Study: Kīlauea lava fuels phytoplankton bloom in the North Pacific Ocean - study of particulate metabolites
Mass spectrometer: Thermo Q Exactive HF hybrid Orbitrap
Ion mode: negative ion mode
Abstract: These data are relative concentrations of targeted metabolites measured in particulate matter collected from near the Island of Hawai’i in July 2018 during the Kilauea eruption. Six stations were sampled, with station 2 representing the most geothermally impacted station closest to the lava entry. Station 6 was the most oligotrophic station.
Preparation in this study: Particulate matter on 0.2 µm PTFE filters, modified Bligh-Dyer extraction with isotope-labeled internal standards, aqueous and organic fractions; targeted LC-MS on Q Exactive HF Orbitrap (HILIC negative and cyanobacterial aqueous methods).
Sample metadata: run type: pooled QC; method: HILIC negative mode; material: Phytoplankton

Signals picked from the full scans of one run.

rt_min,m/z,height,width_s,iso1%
9.30,197.8076,2.4e5,5,-
9.31,138.8745,7.7e4,15,-
9.31,171.1385,7.2e4,25,-
9.31,210.9375,6.2e4,17,-
9.31,211.9310,5.8e4,11,-
9.33,172.8299,9.3e4,16,-
9.34,107.0352,1.3e5,8,-
9.34,173.8281,1.2e5,21,-
9.34,211.2819,6.3e4,6,-
9.36,170.8326,1.6e5,28,-
9.36,136.8766,6.3e4,8,-
9.37,414.1637,5.8e4,6,-
9.37,151.9505,4.6e4,6,-
9.39,135.8939,1.8e5,33,-
9.39,182.9296,8.9e4,17,-
9.39,129.0912,6.5e4,21,-
9.42,150.9497,1.6e5,38,-
9.42,170.9366,6.5e4,13,-
9.42,184.9269,5.6e4,8,-
9.42,154.0865,5.2e4,17,-
9.44,61.0269,1.3e5,18,-
9.44,152.9470,9.2e4,23,-
9.44,137.8909,8.7e4,19,-
9.45,138.8592,1.5e5,17,-
9.45,61.0095,8.2e4,17,-
9.45,152.9259,8.0e4,37,-
9.47,158.9082,1.6e5,19,-
9.47,138.0188,8.2e4,29,-
9.47,87.0076,4.6e4,6,-
9.47,186.8907,4.1e4,13,-
9.48,120.9538,1.7e5,59,-
9.48,228.9045,5.3e4,22,-
9.50,176.8360,2.3e5,35,-
9.50,226.9069,7.3e4,16,-
9.50,227.7039,7.2e4,4,-
9.50,115.0391,6.5e4,25,-
9.50,162.8384,5.4e4,11,-
9.51,156.9112,2.6e5,30,-
9.51,291.0671,1.3e5,15,-
9.51,61.0359,1.1e5,32,-
9.51,60.9665,8.7e4,13,-
9.51,217.0298,8.1e4,10,-
9.53,253.0932,1.8e5,14,-
9.53,215.0327,1.6e5,16,-
9.53,233.9014,7.6e4,20,-
9.53,166.9272,5.8e4,7,-
9.54,141.0661,1.9e5,13,-
9.54,266.8810,6.0e4,8,-
9.54,96.9534,5.8e4,10,-
9.54,130.9563,5.7e4,16,-
9.56,188.9030,1.0e5,20,-
9.57,184.8936,8.0e4,47,-
9.57,96.9837,7.5e4,6,-
9.57,175.8393,4.5e4,9,-
9.59,60.9571,9.2e4,11,-
9.59,61.0041,6.7e4,11,-
9.59,95.9567,5.2e4,11,-
9.60,190.9001,1.1e5,19,-
9.60,122.9511,9.7e4,59,-
9.60,171.9139,4.3e4,8,-
9.63,232.9013,2.7e5,26,-
9.63,231.9043,1.1e5,27,-
9.63,268.7622,7.1e4,16,-
9.65,61.0012,3.1e5,13,-
9.65,204.8484,3.0e5,27,-
9.65,205.8493,1.1e5,16,-
9.66,270.7594,7.5e4,29,-
9.66,331.0480,4.7e4,18,-
9.68,108.9364,2.0e5,31,-
9.68,207.8464,1.4e5,20,-
9.68,61.0271,1.0e5,26,-
9.70,186.8822,2.8e5,54,-
9.70,93.9596,1.5e5,34,-
9.70,178.8332,6.1e4,27,-
9.70,325.7274,5.1e4,11,-
9.70,266.8812,4.4e4,7,-
9.71,210.8401,1.4e5,19,-
9.71,316.7381,1.3e5,18,-
9.71,186.8907,6.1e4,18,-
9.71,152.9951,5.6e4,7,-
9.73,109.0397,8.1e4,14,-
9.73,195.8107,4.6e4,7,-
9.76,166.0364,2.4e5,11,-
9.76,60.9744,6.8e4,8,-
9.76,326.8479,6.7e4,13,-
9.76,326.7239,5.8e4,10,-
9.77,209.9339,2.6e5,42,-
9.77,187.8829,8.4e4,45,-
9.77,181.0474,7.5e4,7,-
9.77,216.8562,6.6e4,41,-
9.77,138.0188,5.1e4,20,-
9.79,229.8071,2.1e5,18,-
9.79,324.7268,1.6e5,25,-
9.79,284.7682,1.3e5,29,-
9.79,323.7302,1.1e5,14,-
9.79,329.9231,8.5e4,31,-
9.79,259.9211,7.9e4,20,-
9.80,230.8032,2.9e5,31,24
9.80,306.8630,1.5e5,14,-
9.80,212.8618,1.1e5,12,-
9.80,189.8802,9.4e4,42,-
9.80,211.9310,8.8e4,21,-
9.80,309.8615,6.4e4,10,-
9.82,336.8991,1.8e5,28,-
9.82,290.8713,1.4e5,30,-
9.82,282.7711,8.9e4,32,-
9.82,173.9568,7.5e4,16,-
9.82,312.8547,5.9e4,6,-
9.82,192.8739,5.6e4,17,-
9.82,335.9028,5.1e4,20,-
9.83,214.9368,2.4e5,15,-
9.83,190.8765,1.9e5,42,-
9.83,310.8572,1.7e5,11,-
9.83,292.8685,7.6e4,36,-
9.83,280.7739,5.4e4,16,-
9.83,155.9460,4.5e4,10,-
9.85,214.8588,1.4e5,34,-
9.85,214.9451,9.3e4,13,-
9.85,216.9340,8.2e4,14,-
9.85,169.9167,7.9e4,50,-
9.86,330.9195,2.9e5,37,-
9.86,311.9125,1.7e5,21,-
9.86,319.7361,1.5e5,29,-
9.86,227.7036,8.8e4,32,-
9.86,128.5151,6.7e4,16,-
9.86,228.0703,5.1e4,5,-
9.88,308.8602,2.2e5,14,-
9.88,332.9167,1.4e5,29,-
9.88,257.9251,8.2e4,46,-
9.88,156.9962,4.3e4,13,-
9.89,346.8809,9.3e4,10,-
9.89,72.9919,6.4e4,15,-
9.89,61.0170,6.1e4,6,-
9.89,334.7130,5.7e4,10,-
9.89,328.8452,4.9e4,18,-
9.89,85.0283,4.6e4,6,-
9.89,339.9808,4.4e4,12,-
9.89,288.9178,4.4e4,5,-
9.89,60.9668,4.3e4,6,-
9.91,212.9477,1.9e5,11,-
9.91,270.8988,1.1e5,48,-
9.91,127.0503,4.7e4,8,-
9.92,276.9322,1.4e5,18,-
9.92,212.9283,6.0e4,38,-
9.94,605.5424,6.0e4,53,-
9.94,626.1573,6.0e4,50,-
9.94,367.8865,4.2e4,10,-
9.96,170.9131,2.1e5,63,-
9.96,171.0658,9.8e4,10,-
9.96,368.8487,6.7e4,20,-
9.96,142.9147,4.7e4,16,-
9.96,200.0925,4.2e4,6,-
9.96,370.8462,3.6e4,9,-
9.97,242.7867,1.2e5,19,-
9.97,130.5035,7.8e4,18,-
9.97,626.1318,5.3e4,29,-
9.97,293.1765,4.1e4,11,-
9.99,150.0552,1.4e5,9,-
9.99,110.9334,7.8e4,46,-
9.99,342.0004,7.7e4,8,-
9.99,331.9195,7.6e4,50,-
9.99,302.0291,7.4e4,8,-
9.99,336.7103,6.2e4,13,-
10.00,187.0970,1.3e5,7,-
10.00,260.9183,4.5e4,7,-
10.02,111.9258,3.1e5,29,-
10.02,214.0805,8.0e4,18,-
10.02,130.9561,4.7e4,25,-
10.02,191.8771,4.0e4,8,-
10.03,172.9104,8.4e4,51,-
10.03,238.7927,7.1e4,26,-
10.03,244.7838,5.8e4,12,-
10.03,312.8995,5.1e4,24,-
10.03,294.8886,4.6e4,15,-
10.05,168.9159,2.3e5,63,-
10.05,240.7897,1.2e5,31,-
10.05,60.8695,1.1e5,6,-
10.05,130.5034,8.5e4,4,-
10.05,605.5180,5.4e4,46,-
10.05,228.0700,5.0e4,12,-
10.05,233.1544,3.7e4,9,-
10.06,186.8906,3.2e4,8,-
10.08,234.9217,2.5e5,40,-
10.08,268.9019,2.1e5,51,-
10.08,424.8573,1.3e5,9,-
10.08,96.9210,1.3e5,53,-
10.08,170.9963,1.3e5,45,-
10.08,365.8894,1.3e5,7,-
10.08,430.8363,1.3e5,9,-
10.08,442.8675,1.2e5,15,-
10.08,111.0190,1.1e5,8,-
10.08,169.0975,1.1e5,59,-
10.08,290.9062,9.8e4,27,-
10.08,128.5152,8.2e4,8,-
10.08,116.9275,7.7e4,14,-
10.08,108.9009,7.0e4,53,-
10.08,115.9199,7.0e4,38,-
10.08,137.9173,6.0e4,9,-
10.09,112.9845,6.2e4,48,-
10.09,137.9396,4.1e4,8,-
